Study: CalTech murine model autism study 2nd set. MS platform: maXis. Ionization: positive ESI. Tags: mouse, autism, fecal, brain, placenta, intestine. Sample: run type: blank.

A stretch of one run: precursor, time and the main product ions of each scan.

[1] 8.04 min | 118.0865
76.9324, 10
118.0869, 100

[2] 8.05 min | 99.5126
79.0011, 14
81.8683, 7
87.0017, 13
88.0062, 33
93.9555, 10
97.0108, 100

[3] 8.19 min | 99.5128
74.9355, 23
79.9975, 29
87.0040, 26
88.0064, 89
88.0249, 57
90.0722, 27
96.0072, 31
97.0121, 100
97.1144, 26

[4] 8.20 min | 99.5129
88.0036, 62
89.0031, 14
97.0103, 100
97.9905, 12
98.0071, 31

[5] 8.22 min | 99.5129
74.9383, 56
78.9965, 46
87.0038, 41
88.0035, 65
89.0037, 84
96.8612, 35
96.9946, 61
97.0095, 100
98.0077, 41

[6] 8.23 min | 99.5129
86.9972, 14
88.0054, 87
88.0430, 14
92.9489, 7
97.0110, 100
98.0077, 15

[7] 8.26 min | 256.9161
102.9437, 24
118.9662, 24
165.0697, 37
210.8857, 40
212.1637, 29
228.8994, 91
231.9014, 29
233.9027, 100
235.9016, 48
251.9142, 88
252.9170, 38
253.9084, 40
255.1137, 23
255.1587, 27

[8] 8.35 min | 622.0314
81.0690, 11
157.1212, 10
312.8415, 12
312.8942, 14
326.8301, 10
334.9208, 10
356.9658, 9
369.9815, 11
512.8562, 10
590.0140, 10
605.1210, 11
619.3763, 14
620.3689, 21
622.0253, 100

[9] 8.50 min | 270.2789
149.0596, 10
174.9035, 9
201.7849, 9
210.8896, 7
229.9292, 10
230.1430, 8
243.8987, 12
245.9281, 8
247.9044, 13
252.2556, 6
253.2769, 12
261.0421, 8
265.9104, 8
270.2766, 100

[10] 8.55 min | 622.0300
210.9247, 9
269.9400, 7
287.9529, 7
294.9477, 10
340.7908, 9
352.9460, 8
388.6971, 7
413.9684, 11
415.9681, 7
506.3737, 9
546.9815, 7
619.3705, 11
619.4402, 8
622.0347, 100

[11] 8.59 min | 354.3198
77.0023, 13
85.0998, 16
97.0520, 10
133.9738, 19
189.1345, 9
197.2247, 16
287.0704, 13
291.1981, 12
295.2812, 9
331.2772, 27
331.3052, 67
332.3053, 21
351.8288, 10
354.3184, 100

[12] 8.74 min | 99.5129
87.9882, 29
88.0044, 83
97.0095, 100
98.0093, 25
